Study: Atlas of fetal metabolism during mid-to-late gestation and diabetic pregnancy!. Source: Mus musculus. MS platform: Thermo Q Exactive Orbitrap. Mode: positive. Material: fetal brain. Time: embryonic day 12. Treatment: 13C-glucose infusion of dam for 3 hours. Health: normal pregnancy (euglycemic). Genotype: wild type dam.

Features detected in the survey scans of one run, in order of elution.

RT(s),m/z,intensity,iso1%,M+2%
1546,253.1468,3.9e3,-,-
1546,123.1166,3.7e3,-,-
1550,468.3869,4.8e3,-,-
1550,230.1296,4.7e3,-,-
1553,212.1358,1.0e4,-,-
1553,239.2359,4.4e3,-,-
1553,240.1348,3.8e3,-,-
1553,371.3136,3.2e3,-,-
1557,212.0584,3.5e4,-,-
1557,202.2157,2.4e4,-,-
1557,171.0864,1.1e4,-,-
1557,171.1061,6.4e3,-,-
1557,343.2039,4.8e3,-,-
1557,208.1073,3.8e3,-,-
1557,119.0853,3.6e3,-,-
1557,157.1331,3.5e3,-,-
1560,228.2675,7.5e3,-,-
1560,171.1017,5.5e3,-,-
1560,204.0857,3.7e3,-,-
1564,347.1944,3.3e3,-,-
1568,171.1195,7.3e3,-,-
1571,212.1767,3.8e4,-,-
1571,280.1529,4.4e3,-,-
1571,171.1232,4.3e3,-,-
1575,212.0154,1.9e4,-,-
1575,490.9776,5.2e3,-,-
1575,245.2096,4.1e3,-,-
1575,452.3923,4.0e3,-,-
1578,239.1278,6.2e3,-,-
1578,215.1380,4.5e3,-,-
1578,224.1274,3.9e3,-,-
1578,240.1219,3.9e3,-,-
1582,91.0545,5.0e3,-,-
1582,157.1330,4.0e3,-,-
1582,512.4130,3.7e3,-,-
1585,212.0114,3.9e4,-,-
1585,209.1526,4.6e3,-,-
1585,422.1825,4.4e3,-,-
1585,285.1791,4.2e3,-,-
1585,256.2256,4.1e3,-,-
1585,268.1528,4.0e3,-,-
1585,184.0961,3.7e3,-,-
1585,205.1176,3.5e3,-,-
1589,212.1266,4.2e4,-,-
1589,213.1947,5.3e3,-,-
1589,116.1068,4.8e3,-,-
1589,141.1017,4.7e3,-,-
1589,194.1284,4.1e3,-,-
1592,200.2364,8.4e3,-,-
1592,225.1836,4.6e3,-,-
1592,319.1647,4.3e3,-,-
1592,193.1427,4.2e3,-,-
1592,240.1347,4.2e3,-,-
1596,229.1257,5.1e3,-,-
1599,186.2209,3.8e4,13,-
1599,171.1195,7.0e3,-,-
1599,214.2158,6.7e3,-,-
1599,174.1845,5.1e3,-,-
1599,191.1271,4.4e3,-,-
1599,299.1586,4.1e3,-,-
1603,138.0544,4.1e3,-,-
1606,158.1898,3.7e4,-,-
1606,344.0326,3.6e3,-,-
1610,113.0596,4.1e3,-,-
1610,287.2203,3.9e3,-,-
1614,119.0853,3.7e3,-,-
1617,212.1746,3.5e4,-,-
1617,254.1487,4.6e3,-,-
1617,155.0696,3.6e3,-,-
1620,179.1059,3.9e3,-,-
1620,184.0961,3.6e3,-,-
1627,212.1299,3.5e4,-,-
1627,171.1370,2.0e4,-,-
1627,171.0525,9.6e3,-,-
1627,118.0521,4.7e3,-,-
1627,104.0425,4.7e3,-,-
1631,231.1580,3.7e3,-,-
1631,155.0809,3.5e3,-,-
1635,331.1718,4.0e3,-,-
1638,215.1379,4.3e3,-,-
1645,241.1435,4.4e3,-,-
1645,199.0959,3.9e3,-,-
1649,212.0641,2.2e4,-,-
1649,299.1586,4.2e3,-,-
1652,385.1449,4.5e3,-,-
1655,232.0392,4.0e3,-,-
1659,215.1567,4.6e3,-,-
